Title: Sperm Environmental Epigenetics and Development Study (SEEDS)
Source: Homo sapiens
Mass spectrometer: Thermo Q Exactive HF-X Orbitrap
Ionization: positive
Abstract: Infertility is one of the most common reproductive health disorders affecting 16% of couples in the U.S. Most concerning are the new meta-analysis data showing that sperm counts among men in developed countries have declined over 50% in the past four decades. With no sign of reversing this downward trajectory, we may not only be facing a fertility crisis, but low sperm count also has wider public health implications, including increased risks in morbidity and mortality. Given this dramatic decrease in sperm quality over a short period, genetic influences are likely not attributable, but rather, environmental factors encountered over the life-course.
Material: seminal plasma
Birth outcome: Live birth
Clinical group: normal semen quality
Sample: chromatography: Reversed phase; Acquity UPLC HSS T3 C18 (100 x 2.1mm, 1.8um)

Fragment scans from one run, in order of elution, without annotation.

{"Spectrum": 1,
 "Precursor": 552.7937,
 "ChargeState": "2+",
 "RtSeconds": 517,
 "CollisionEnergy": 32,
 "peaks": {"86.0966": 57, "110.0713": 49, "132.1024": 9, "195.0886": 12, "196.0940": 11, "201.1242": 9, "231.1710": 19, "238.6046": 12, "267.1154": 10, "381.1702": 100, "381.6716": 41, "423.7151": 22, "424.2256": 9, "437.7113": 73, "438.2139": 25, "487.2472": 38, "487.7434": 14, "535.2139": 13, "552.7983": 23, "761.3417": 28, "762.3341": 9, "874.4200": 20}}

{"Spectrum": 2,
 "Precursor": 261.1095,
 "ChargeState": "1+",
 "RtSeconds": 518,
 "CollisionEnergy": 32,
 "peaks": {"70.0652": 49, "84.9598": 72, "119.0848": 68, "133.1011": 100, "135.0133": 67, "153.0237": 64, "187.0562": 67, "201.0414": 72, "219.0176": 53, "232.9737": 68}}

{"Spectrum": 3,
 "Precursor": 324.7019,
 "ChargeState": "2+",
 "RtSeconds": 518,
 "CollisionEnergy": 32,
 "peaks": {"55.0545": 8, "72.0809": 100, "110.0714": 37, "148.0760": 35, "159.1164": 5, "213.0980": 18, "237.1334": 7, "250.1859": 5, "301.2147": 5, "301.6994": 41, "302.2005": 14, "306.6902": 6, "312.1668": 11, "315.6964": 6, "410.2831": 7, "411.2696": 7, "412.2883": 5, "428.2915": 31, "429.2930": 8, "456.2824": 7, "531.3184": 33, "532.3207": 9}}

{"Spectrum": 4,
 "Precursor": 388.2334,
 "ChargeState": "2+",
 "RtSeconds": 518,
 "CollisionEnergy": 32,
 "peaks": {"72.0809": 100, "86.0964": 30, "110.0716": 45, "132.1022": 10, "143.1192": 9, "166.0617": 9, "189.1242": 8, "195.0876": 9, "237.1345": 28, "297.1870": 12, "315.1956": 24, "326.1845": 10, "333.2072": 11, "356.2229": 12, "365.2314": 43, "365.7301": 15, "379.2322": 16, "388.2318": 38, "424.2619": 14, "425.2506": 19, "442.2718": 23, "658.3734": 16}}

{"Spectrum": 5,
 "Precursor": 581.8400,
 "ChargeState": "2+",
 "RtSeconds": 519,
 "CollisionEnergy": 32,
 "peaks": {"84.0809": 5, "86.0965": 28, "87.0553": 4, "88.0392": 6, "110.0712": 13, "129.1028": 5, "141.1029": 5, "183.1147": 5, "201.1237": 63, "229.1173": 9, "460.2790": 7, "462.2939": 24, "463.2967": 5, "467.7839": 4, "508.3057": 5, "524.3222": 5, "573.3240": 4, "581.8388": 100, "636.3995": 6, "820.5093": 5, "934.5536": 10, "935.5640": 4}}

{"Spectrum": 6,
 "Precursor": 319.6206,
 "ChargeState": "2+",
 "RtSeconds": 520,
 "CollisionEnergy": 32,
 "peaks": {"70.0287": 7, "84.0445": 28, "86.0966": 40, "102.0549": 7, "202.8739": 8, "206.5929": 4, "218.8688": 9, "220.8842": 11, "227.0657": 4, "227.5970": 6, "241.1018": 5, "264.1049": 79, "264.6068": 17, "271.0975": 5, "301.2175": 7, "304.9419": 4, "319.6206": 100, "322.9505": 5, "348.0496": 4, "412.1744": 18, "507.1442": 6, "525.1473": 6}}

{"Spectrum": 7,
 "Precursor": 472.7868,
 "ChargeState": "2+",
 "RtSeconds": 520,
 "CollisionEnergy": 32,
 "peaks": {"74.0602": 5, "84.0809": 9, "86.0965": 24, "101.0710": 10, "129.1024": 45, "142.1232": 7, "143.1185": 5, "148.0601": 4, "187.1442": 100, "188.1468": 7, "215.1394": 32, "242.1859": 10, "243.1351": 9, "247.1285": 4, "344.1813": 4, "375.2222": 8, "488.3052": 5, "565.3698": 3, "583.3817": 6, "601.3879": 4, "730.4344": 15, "731.4315": 4}}

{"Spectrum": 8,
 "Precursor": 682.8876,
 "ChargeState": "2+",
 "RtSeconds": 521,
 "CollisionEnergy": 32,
 "peaks": {"101.0710": 14, "102.0554": 15, "110.0715": 100, "120.0810": 75, "129.1023": 48, "136.0757": 61, "195.0871": 31, "201.1237": 36, "230.1104": 14, "245.0773": 15, "305.6675": 15, "379.2044": 23, "460.2828": 16, "462.2970": 37, "608.7903": 20, "673.3245": 31, "673.7873": 18, "729.8558": 20, "730.3453": 16, "870.4629": 18, "919.9929": 14, "920.4966": 14}}

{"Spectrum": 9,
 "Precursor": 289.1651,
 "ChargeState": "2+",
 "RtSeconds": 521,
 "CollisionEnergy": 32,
 "peaks": {"56.0593": 22, "85.0277": 100, "87.0552": 29, "95.0862": 24, "106.2862": 22, "110.0709": 31, "128.6003": 23, "156.0782": 37, "169.1020": 29, "215.6285": 31, "217.1233": 98, "218.6517": 25, "219.1491": 30, "227.6573": 57, "230.1451": 35, "236.6651": 21, "242.9311": 75, "253.1575": 22, "271.1692": 75, "299.2023": 27, "417.3230": 33}}

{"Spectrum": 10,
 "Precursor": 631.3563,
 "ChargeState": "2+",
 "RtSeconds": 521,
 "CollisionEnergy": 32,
 "peaks": {"110.0716": 41, "120.0807": 9, "129.1022": 20, "136.0771": 6, "141.1024": 9, "156.1032": 10, "183.1121": 9, "201.1233": 100, "202.1259": 6, "229.1177": 13, "343.1653": 5, "442.2687": 33, "443.2676": 8, "456.2502": 11, "460.2795": 9, "564.8292": 6, "613.3399": 11, "614.3235": 5, "622.3497": 83, "622.8490": 51, "623.3477": 18, "631.3585": 80}}

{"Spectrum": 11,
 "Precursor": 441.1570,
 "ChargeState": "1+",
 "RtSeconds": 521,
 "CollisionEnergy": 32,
 "peaks": {"70.0652": 64, "86.0964": 60, "116.0343": 39, "158.0459": 34, "306.9639": 35, "423.1480": 100}}

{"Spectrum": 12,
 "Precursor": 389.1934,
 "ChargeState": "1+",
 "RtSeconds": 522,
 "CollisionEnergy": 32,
 "peaks": {"65.9222": 1, "72.0808": 4, "86.0960": 2, "91.9605": 1, "110.0714": 1, "217.9897": 1, "371.1821": 3, "389.1933": 100}}

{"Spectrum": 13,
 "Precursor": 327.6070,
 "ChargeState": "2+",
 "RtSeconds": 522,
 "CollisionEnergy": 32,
 "peaks": {"76.7286": 14, "81.0688": 14, "84.0441": 60, "84.0806": 18, "86.0966": 100, "88.0398": 23, "98.9841": 42, "102.0548": 28, "110.0711": 29, "129.1008": 19, "304.6060": 52, "320.0341": 14, "327.6083": 38, "609.9359": 16}}

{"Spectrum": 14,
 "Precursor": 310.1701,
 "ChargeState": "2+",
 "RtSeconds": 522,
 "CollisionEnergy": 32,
 "peaks": {"84.0451": 11, "85.0283": 100, "102.0555": 8, "110.0709": 26, "121.1005": 9, "149.0966": 13, "156.0770": 23, "157.0493": 8, "167.1065": 21, "176.0836": 8, "208.8826": 14, "221.1021": 18, "249.0995": 34, "251.1269": 50, "263.9018": 9, "264.8741": 7, "267.1088": 28, "284.8840": 7, "285.1162": 8, "296.9138": 16, "299.2021": 45, "317.2131": 17}}

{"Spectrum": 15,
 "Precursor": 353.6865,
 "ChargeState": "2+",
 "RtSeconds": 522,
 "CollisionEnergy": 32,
 "peaks": {"50.8323": 25, "60.0447": 100, "82.2057": 32, "84.0442": 61, "103.6620": 26, "110.0715": 99, "113.9511": 28, "147.0777": 39, "179.0942": 31, "215.6704": 29, "225.0957": 29, "249.0986": 42, "299.2020": 59, "302.8111": 26, "317.2125": 38, "322.6846": 34, "335.2274": 41, "336.1926": 93, "345.1968": 60, "428.2854": 42}}

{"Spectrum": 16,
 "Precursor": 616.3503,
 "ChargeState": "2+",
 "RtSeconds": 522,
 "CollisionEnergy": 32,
 "peaks": {"86.0963": 44, "87.0556": 7, "88.0389": 8, "110.0715": 43, "120.0807": 11, "129.1019": 20, "136.0770": 9, "141.0646": 7, "141.1032": 9, "156.1020": 9, "201.1234": 76, "229.1196": 7, "424.2575": 8, "442.2667": 24, "443.2610": 7, "460.2786": 9, "598.3366": 11, "598.8409": 7, "607.3465": 87, "607.8493": 46, "616.3465": 100, "985.5876": 12}}

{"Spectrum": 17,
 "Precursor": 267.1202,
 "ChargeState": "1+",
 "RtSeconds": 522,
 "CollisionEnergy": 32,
 "peaks": {"62.9498": 60, "69.0468": 63, "84.9601": 100, "226.1156": 60, "243.1525": 58, "249.1003": 69, "265.1848": 66}}

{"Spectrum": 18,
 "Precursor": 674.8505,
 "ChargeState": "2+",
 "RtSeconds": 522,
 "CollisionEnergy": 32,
 "peaks": {"101.0716": 38, "102.0546": 17, "110.0144": 17, "110.0720": 100, "115.0508": 16, "117.1559": 14, "120.0806": 49, "129.1029": 43, "130.0508": 18, "136.0760": 43, "163.0723": 33, "167.7662": 16, "201.1239": 24, "218.9039": 14, "444.2825": 47, "460.2771": 19, "462.2795": 14, "830.1171": 19, "885.0560": 16}}

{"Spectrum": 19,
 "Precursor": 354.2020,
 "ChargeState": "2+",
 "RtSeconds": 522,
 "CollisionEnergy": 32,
 "peaks": {"56.2663": 18, "60.0447": 62, "60.9400": 18, "74.4367": 18, "84.0445": 79, "102.0546": 37, "110.0720": 100, "130.0495": 41, "141.3902": 19, "147.0771": 36, "150.5664": 20, "221.0997": 40, "225.1003": 44, "236.4914": 19, "249.0998": 37, "299.2025": 58, "317.2091": 37, "327.6768": 28, "336.1936": 29, "345.1947": 24, "371.1690": 19, "602.3542": 24}}

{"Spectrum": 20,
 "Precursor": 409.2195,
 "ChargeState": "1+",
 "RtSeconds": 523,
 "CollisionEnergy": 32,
 "peaks": {"70.0653": 4, "86.0971": 3, "129.1032": 4, "135.8208": 4, "152.1801": 3, "237.1133": 3, "359.8055": 4, "391.1898": 4, "409.2201": 100}}

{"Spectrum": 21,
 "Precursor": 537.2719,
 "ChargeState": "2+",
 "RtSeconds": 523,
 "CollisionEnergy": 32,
 "peaks": {"84.0444": 29, "86.0965": 38, "88.0395": 10, "101.0714": 10, "102.0550": 21, "129.0662": 10, "134.0450": 44, "156.1020": 8, "185.1652": 10, "199.1801": 7, "201.1235": 100, "213.1600": 12, "229.1183": 67, "240.0977": 14, "241.0830": 8, "243.1353": 8, "245.0770": 29, "258.1090": 13, "263.0867": 9, "328.1865": 49, "373.1371": 9, "441.2708": 27}}

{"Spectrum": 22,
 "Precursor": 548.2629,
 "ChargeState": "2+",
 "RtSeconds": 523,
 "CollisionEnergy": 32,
 "peaks": {"86.0966": 23, "141.1020": 7, "156.1020": 8, "183.1133": 4, "185.1652": 10, "201.1236": 100, "202.1263": 6, "213.1603": 5, "229.1180": 45, "328.1879": 14, "413.1281": 7, "449.2685": 4, "542.1714": 8, "548.2697": 4, "607.3098": 6, "655.2549": 26, "656.2558": 5, "706.3636": 5, "768.3385": 33, "769.3474": 8, "867.4070": 34, "868.4128": 11}}

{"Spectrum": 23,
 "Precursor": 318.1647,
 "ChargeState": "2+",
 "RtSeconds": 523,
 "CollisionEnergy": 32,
 "peaks": {"68.1446": 2, "79.5452": 1, "85.0284": 3, "165.5139": 1, "202.8721": 3, "218.8676": 4, "220.8822": 4, "282.1987": 2, "300.2050": 6, "304.9430": 2, "318.1619": 100, "322.9499": 2, "613.3420": 43, "614.3438": 10, "625.0654": 1}}

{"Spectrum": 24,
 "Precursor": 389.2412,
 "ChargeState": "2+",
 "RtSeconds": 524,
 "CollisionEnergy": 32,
 "peaks": {"72.0808": 100, "86.0965": 23, "97.2897": 12, "110.0712": 26, "357.2354": 12, "366.2390": 51, "366.7416": 19, "371.1812": 39, "426.2761": 11, "444.2840": 23, "472.2769": 8, "660.3904": 13}}

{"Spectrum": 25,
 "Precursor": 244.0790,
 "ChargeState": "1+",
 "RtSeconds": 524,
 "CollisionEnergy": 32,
 "peaks": {"181.9173": 18, "185.9105": 14, "197.9480": 6, "199.9258": 6, "200.0159": 10, "203.9234": 7, "215.9604": 7, "218.8697": 8, "226.0687": 10, "229.9281": 7, "244.0776": 100}}

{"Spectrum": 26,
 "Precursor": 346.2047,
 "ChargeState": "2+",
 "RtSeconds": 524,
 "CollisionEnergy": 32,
 "peaks": {"84.0447": 40, "99.9162": 21, "110.0713": 91, "130.0499": 41, "147.0771": 35, "209.1041": 54, "216.1016": 28, "302.7967": 35, "355.1727": 36, "428.2894": 96, "456.2848": 38, "602.3510": 100}}

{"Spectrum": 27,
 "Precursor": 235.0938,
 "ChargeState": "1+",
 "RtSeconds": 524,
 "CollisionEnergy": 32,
 "peaks": {"84.9599": 71, "98.9764": 45, "102.0554": 49, "110.0720": 52, "151.0405": 66, "188.9690": 58, "207.0563": 100, "217.1220": 75, "220.9861": 79}}

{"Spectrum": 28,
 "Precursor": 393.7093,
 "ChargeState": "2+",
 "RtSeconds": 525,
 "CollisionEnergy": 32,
 "peaks": {"66.2058": 15, "110.0710": 37, "120.0809": 100, "121.0841": 26, "319.5209": 17, "339.8858": 19}}

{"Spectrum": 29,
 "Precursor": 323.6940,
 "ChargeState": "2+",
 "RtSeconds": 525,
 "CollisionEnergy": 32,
 "peaks": {"55.0544": 10, "70.0653": 7, "72.0809": 100, "110.0714": 48, "166.0611": 11, "209.1409": 6, "213.0982": 30, "220.1077": 7, "237.1344": 18, "281.1887": 5, "299.2004": 22, "300.6911": 23, "301.1940": 9, "305.6818": 7, "312.1650": 17, "314.6891": 18, "315.1909": 7, "317.2104": 24, "426.2752": 29, "427.2779": 9, "529.3034": 28, "530.3044": 9}}

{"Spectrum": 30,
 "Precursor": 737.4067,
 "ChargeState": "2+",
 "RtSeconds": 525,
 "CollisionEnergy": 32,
 "peaks": {"110.0716": 29, "120.0815": 5, "129.1023": 26, "130.0507": 3, "147.0768": 3, "167.0931": 3, "263.1048": 3, "280.1293": 3, "381.1740": 4, "408.2265": 5, "566.8646": 12, "567.3735": 4, "597.8411": 6, "598.3527": 3, "624.3813": 4, "654.8675": 3, "725.5131": 3, "728.4002": 4, "728.8903": 4, "737.4052": 100, "953.5240": 3, "1066.5901": 4}}

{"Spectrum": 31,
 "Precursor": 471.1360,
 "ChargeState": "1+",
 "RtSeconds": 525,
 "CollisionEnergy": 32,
 "peaks": {"86.0957": 6, "137.0463": 6, "138.0487": 2, "183.0343": 3, "217.0822": 4, "245.0793": 10, "263.0966": 2, "327.1269": 3, "353.1414": 12, "358.1646": 3, "371.1530": 100, "373.1684": 4, "387.1288": 3, "389.1622": 38, "391.1393": 10, "453.1256": 31, "457.1494": 8, "471.1310": 16}}

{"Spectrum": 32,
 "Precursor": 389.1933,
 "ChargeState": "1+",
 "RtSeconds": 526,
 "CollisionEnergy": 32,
 "peaks": {"72.0808": 1, "86.0964": 1, "110.0714": 1, "272.1015": 1, "371.1825": 2, "389.1934": 100}}

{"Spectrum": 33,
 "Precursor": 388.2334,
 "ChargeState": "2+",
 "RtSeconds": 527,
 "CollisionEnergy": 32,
 "peaks": {"63.8005": 17, "72.0810": 64, "86.0966": 95, "93.5732": 25, "110.0717": 84, "134.1174": 57, "166.0607": 21, "201.1221": 100, "212.6187": 34, "237.1342": 47, "315.1995": 29, "341.1912": 22, "370.2209": 68, "379.2289": 54, "424.2485": 24, "644.3534": 24}}

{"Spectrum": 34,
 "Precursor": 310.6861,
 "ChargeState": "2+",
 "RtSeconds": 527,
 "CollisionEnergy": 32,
 "peaks": {"60.0810": 5, "79.0546": 3, "81.0700": 5, "85.0285": 100, "86.0320": 3, "93.0699": 6, "103.0392": 4, "105.0701": 6, "107.0858": 4, "121.1013": 10, "131.0854": 6, "144.1022": 3, "149.0967": 6, "157.0499": 11, "251.1277": 14, "252.1296": 2, "296.9194": 2}}

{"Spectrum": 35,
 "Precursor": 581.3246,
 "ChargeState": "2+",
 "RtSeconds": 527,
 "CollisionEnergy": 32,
 "peaks": {"84.0808": 8, "86.0966": 32, "110.0717": 22, "141.1030": 8, "156.1021": 7, "183.1137": 7, "201.1237": 86, "202.1278": 6, "229.1196": 10, "442.2744": 6, "460.2818": 33, "461.2864": 6, "467.2739": 13, "506.2800": 6, "523.8099": 10, "572.8201": 6, "581.3265": 100, "616.3750": 6, "634.3883": 6, "818.4915": 6, "933.5289": 22, "934.5406": 12}}

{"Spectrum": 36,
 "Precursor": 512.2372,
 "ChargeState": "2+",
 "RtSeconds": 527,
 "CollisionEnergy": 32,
 "peaks": {"74.0604": 11, "86.0966": 6, "102.0542": 8, "110.0719": 13, "120.0650": 28, "130.0654": 28, "159.0927": 9, "180.0513": 100, "253.0929": 6, "297.1873": 6, "315.1949": 36, "333.2056": 22, "374.4982": 4, "429.7045": 4, "438.7103": 8, "494.2408": 6, "503.2337": 5, "603.3004": 9, "700.3227": 4, "718.3226": 9, "876.3764": 5, "904.4178": 4}}

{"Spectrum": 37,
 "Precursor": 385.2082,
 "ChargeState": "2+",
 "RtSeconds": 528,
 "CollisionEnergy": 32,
 "peaks": {"70.0655": 46, "80.7769": 28, "84.0447": 33, "86.0965": 100, "100.9424": 29, "130.0502": 38, "147.0769": 66, "173.1317": 29, "187.1454": 30, "197.1301": 77, "209.1162": 98, "234.1096": 44, "263.3943": 28, "302.8137": 30, "331.1605": 67, "682.6653": 34, "741.5524": 32}}

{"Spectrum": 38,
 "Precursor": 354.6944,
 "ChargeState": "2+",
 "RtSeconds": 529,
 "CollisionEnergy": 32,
 "peaks": {"60.0391": 17, "60.0446": 100, "84.0440": 29, "86.1929": 18, "102.0549": 41, "110.0712": 75, "117.8395": 16, "130.0506": 35, "148.0610": 18, "159.1180": 23, "178.7110": 15, "225.0999": 48, "249.1002": 27, "272.6568": 20, "327.6815": 25, "328.1877": 19, "331.6918": 37, "336.6812": 51, "345.6902": 50, "372.1501": 21, "428.2872": 35, "603.3389": 42}}

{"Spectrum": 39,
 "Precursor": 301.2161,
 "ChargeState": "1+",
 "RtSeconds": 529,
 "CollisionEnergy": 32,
 "peaks": {"110.0709": 24, "145.1030": 21, "218.8693": 35, "254.8468": 26, "257.1148": 37, "269.1360": 100, "272.8560": 33, "286.9367": 30, "301.2183": 74}}

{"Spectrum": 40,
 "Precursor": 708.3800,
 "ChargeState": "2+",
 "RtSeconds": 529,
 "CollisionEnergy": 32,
 "peaks": {"101.0706": 17, "102.0551": 17, "110.0714": 100, "120.0806": 21, "129.1027": 31, "130.0501": 15, "136.0759": 29, "147.0767": 19, "185.1649": 14, "201.1239": 20, "229.1161": 14, "442.2602": 18, "446.3002": 15, "561.3268": 22, "623.3232": 27, "623.5652": 22, "699.3652": 32, "699.6138": 20, "703.8713": 45, "704.1267": 80, "704.3798": 35, "757.0394": 18}}

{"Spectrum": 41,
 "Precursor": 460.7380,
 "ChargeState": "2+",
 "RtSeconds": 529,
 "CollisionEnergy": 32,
 "peaks": {"72.0811": 85, "79.7205": 17, "84.0454": 23, "86.0972": 26, "110.0717": 31, "159.0927": 25, "163.8003": 17, "196.0197": 19, "201.0569": 43, "201.1240": 100, "202.1271": 70, "204.1371": 21, "229.1197": 49, "230.1244": 46, "231.1718": 29, "232.1756": 42, "329.1916": 23, "358.7891": 19, "367.8302": 19, "429.9076": 21, "460.7430": 30, "698.2756": 21}}

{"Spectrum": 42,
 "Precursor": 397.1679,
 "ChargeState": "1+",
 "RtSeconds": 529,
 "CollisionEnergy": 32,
 "peaks": {"279.1707": 40, "297.1844": 100, "302.7811": 35, "315.1974": 80}}

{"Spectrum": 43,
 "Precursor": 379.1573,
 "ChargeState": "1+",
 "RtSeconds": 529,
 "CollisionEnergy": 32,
 "peaks": {"77.0681": 67, "297.1848": 100, "302.8109": 64}}

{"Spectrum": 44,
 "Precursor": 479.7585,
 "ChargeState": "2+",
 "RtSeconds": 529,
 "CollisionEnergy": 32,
 "peaks": {"72.0808": 12, "84.0445": 33, "86.0965": 39, "101.0712": 8, "102.0550": 14, "129.0652": 7, "130.0498": 14, "148.0605": 29, "185.1642": 12, "201.1235": 100, "213.1603": 13, "229.1184": 50, "240.0970": 10, "241.0814": 16, "243.1337": 7, "258.1082": 17, "259.0928": 15, "276.1193": 9, "328.1866": 34, "352.1129": 10, "397.2006": 8, "441.2707": 17}}

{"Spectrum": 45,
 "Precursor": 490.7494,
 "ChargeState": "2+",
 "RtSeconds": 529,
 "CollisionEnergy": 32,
 "peaks": {"72.0807": 10, "86.0965": 20, "110.0713": 5, "141.1023": 7, "156.1023": 8, "183.1147": 4, "185.1648": 5, "201.1235": 100, "202.1267": 7, "229.1185": 28, "298.1015": 7, "328.1870": 8, "449.2707": 6, "477.2697": 4, "495.2795": 4, "524.2719": 4, "540.2295": 13, "623.3441": 6, "653.3133": 25, "654.3132": 5, "752.3806": 38, "753.3818": 10}}

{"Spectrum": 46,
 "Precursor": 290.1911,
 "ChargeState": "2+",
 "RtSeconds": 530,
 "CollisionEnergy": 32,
 "peaks": {"87.0555": 67, "110.0704": 31, "201.1597": 35, "205.6624": 26, "211.1470": 55, "211.6472": 28, "214.6686": 47, "218.8688": 60, "219.6609": 88, "220.1543": 67, "220.8838": 25, "225.0996": 24, "227.1601": 36, "228.6641": 100, "229.1674": 27, "233.6562": 41, "237.6716": 28, "242.6605": 26, "419.3299": 46, "420.3165": 28, "465.3307": 50, "466.3246": 25}}

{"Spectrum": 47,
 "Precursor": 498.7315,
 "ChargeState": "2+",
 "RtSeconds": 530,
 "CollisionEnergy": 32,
 "peaks": {"84.0446": 14, "86.0966": 8, "102.0553": 9, "201.1237": 5, "282.6579": 5, "289.6628": 15, "347.1805": 5, "354.1935": 6, "376.6976": 11, "381.6880": 4, "411.6994": 6, "425.2049": 6, "425.6974": 7, "432.7085": 4, "434.2083": 22, "434.7154": 10, "441.2161": 13, "441.7199": 6, "489.7291": 6, "490.2178": 13, "490.7217": 4, "498.7325": 100}}

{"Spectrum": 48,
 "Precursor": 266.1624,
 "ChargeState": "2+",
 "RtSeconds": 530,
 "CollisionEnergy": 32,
 "peaks": {"50.6291": 15, "84.9597": 23, "100.9434": 17, "110.0714": 75, "156.0771": 40, "180.9070": 15, "195.0887": 23, "213.0990": 63, "214.1014": 17, "219.8981": 44, "237.9087": 100, "240.9685": 17, "249.6176": 24, "251.9232": 43}}

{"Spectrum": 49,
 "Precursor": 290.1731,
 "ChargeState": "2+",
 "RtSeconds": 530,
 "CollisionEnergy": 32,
 "peaks": {"62.7308": 18, "76.1263": 26, "87.0556": 42, "99.0081": 26, "203.8810": 30, "208.8857": 27, "211.1460": 29, "214.6690": 23, "218.8676": 100, "219.6612": 49, "220.1555": 40, "220.8799": 22, "228.6642": 58, "229.6213": 26, "237.6714": 28, "419.3350": 22, "465.3387": 38}}

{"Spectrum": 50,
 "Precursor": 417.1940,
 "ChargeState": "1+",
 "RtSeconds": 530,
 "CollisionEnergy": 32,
 "peaks": {"110.0729": 28, "201.1252": 49, "209.9546": 23, "299.2022": 100, "317.2105": 50, "417.1956": 35}}

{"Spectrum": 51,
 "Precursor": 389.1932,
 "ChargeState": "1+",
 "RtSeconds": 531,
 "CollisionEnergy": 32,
 "peaks": {"371.1822": 3, "389.1933": 100}}

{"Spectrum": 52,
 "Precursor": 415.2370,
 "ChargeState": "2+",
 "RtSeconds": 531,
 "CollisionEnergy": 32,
 "peaks": {"72.0808": 12, "84.0444": 28, "86.0964": 40, "101.0710": 6, "102.0553": 13, "130.0501": 40, "147.0768": 51, "156.1020": 7, "185.1651": 12, "199.1807": 5, "201.1236": 100, "202.1260": 7, "213.1608": 13, "229.1184": 41, "241.0798": 14, "243.1335": 4, "258.1080": 18, "276.1190": 7, "297.1877": 4, "328.1854": 30, "329.1861": 4, "441.2730": 11}}

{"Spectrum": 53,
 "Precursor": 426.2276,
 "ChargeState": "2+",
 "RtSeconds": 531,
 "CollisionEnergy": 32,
 "peaks": {"72.0806": 8, "86.0965": 21, "88.0398": 4, "110.0709": 4, "141.1022": 9, "156.1018": 10, "183.1126": 4, "201.0801": 4, "201.1236": 100, "202.1267": 6, "229.1188": 21, "298.1031": 3, "320.2309": 4, "328.1814": 4, "366.2329": 4, "411.1811": 5, "449.2711": 6, "477.2699": 4, "495.2822": 11, "524.2710": 15, "623.3365": 50, "624.3394": 10}}

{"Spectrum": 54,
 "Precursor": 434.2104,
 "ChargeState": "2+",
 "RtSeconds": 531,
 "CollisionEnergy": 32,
 "peaks": {"84.0443": 17, "86.0963": 8, "102.0544": 11, "130.0488": 5, "225.1418": 5, "234.1476": 5, "282.6566": 7, "289.6640": 21, "320.1512": 5, "328.0697": 7, "347.1788": 18, "354.1885": 13, "361.1739": 5, "368.1833": 8, "370.1816": 7, "376.6975": 18, "377.1993": 7, "411.6979": 11, "412.1908": 5, "425.6956": 16, "426.1884": 7, "434.2096": 100}}

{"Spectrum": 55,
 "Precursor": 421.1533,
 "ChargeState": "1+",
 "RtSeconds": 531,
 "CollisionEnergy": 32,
 "peaks": {"55.9352": 3, "86.0963": 4, "201.1230": 7, "207.9020": 3, "213.0571": 4, "259.0641": 28, "267.0936": 4, "275.0601": 4, "277.0750": 100, "295.0851": 66, "302.7819": 6, "305.0508": 5, "309.1009": 3, "323.0659": 4, "329.0825": 22, "331.0948": 4, "333.0877": 5, "343.0801": 3, "345.0825": 5, "385.1236": 21, "403.1339": 66, "421.1494": 68}}

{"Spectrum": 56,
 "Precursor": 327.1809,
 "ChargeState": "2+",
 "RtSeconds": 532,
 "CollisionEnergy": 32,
 "peaks": {"91.0542": 13, "98.9846": 5, "110.0714": 55, "119.0496": 18, "136.0759": 100, "137.0794": 6, "147.0442": 13, "156.0770": 79, "185.0963": 5, "281.1889": 7, "299.2005": 37, "300.2056": 7, "301.1292": 18, "302.1180": 7, "304.1775": 5, "317.2115": 27, "318.1744": 29, "318.6777": 10, "319.1395": 33, "426.2763": 13, "472.2805": 37, "473.2852": 7}}

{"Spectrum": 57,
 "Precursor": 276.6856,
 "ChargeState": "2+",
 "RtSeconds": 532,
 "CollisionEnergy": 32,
 "peaks": {"60.0447": 88, "72.9366": 20, "84.0449": 36, "84.9599": 55, "124.9915": 29, "130.0500": 33, "143.0023": 29, "190.8755": 34, "208.8833": 73, "218.8683": 58, "220.8837": 21, "235.1689": 40, "236.8799": 31, "258.1085": 20, "259.1362": 100, "262.8874": 30, "262.9895": 23, "276.6855": 23, "420.3142": 36, "447.3332": 23, "465.3305": 100, "466.3364": 28}}

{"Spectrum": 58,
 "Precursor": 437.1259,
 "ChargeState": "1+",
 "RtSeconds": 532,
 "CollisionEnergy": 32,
 "peaks": {"57.0301": 13, "84.0810": 17, "112.1110": 19, "275.0356": 77, "289.0748": 20, "293.0475": 100, "307.0854": 72, "355.1898": 63, "369.1386": 16, "383.0930": 21, "387.1472": 58, "401.1016": 67, "405.1580": 100, "418.2559": 19, "419.1198": 42}}

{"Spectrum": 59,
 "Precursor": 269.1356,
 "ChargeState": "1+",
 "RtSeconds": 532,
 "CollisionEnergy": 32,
 "peaks": {"84.9594": 4, "112.9774": 2, "155.0841": 2, "199.0453": 3, "223.0134": 7, "224.9520": 3, "240.9730": 3, "242.9552": 3, "254.9812": 4, "256.9598": 5, "269.1371": 100}}

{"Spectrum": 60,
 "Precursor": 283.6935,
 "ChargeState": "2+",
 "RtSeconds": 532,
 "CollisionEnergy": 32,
 "peaks": {"84.9593": 37, "110.0717": 84, "170.9139": 74, "188.9250": 38, "198.9105": 26, "198.9474": 62, "216.9579": 39, "223.0141": 100, "226.9769": 65, "239.0154": 29, "241.0265": 63, "244.9902": 52, "251.0085": 57, "252.9272": 60, "254.9800": 86, "255.8801": 51, "256.9583": 35, "268.9622": 28, "269.0662": 39, "269.8939": 58, "301.0637": 41, "465.3326": 56}}
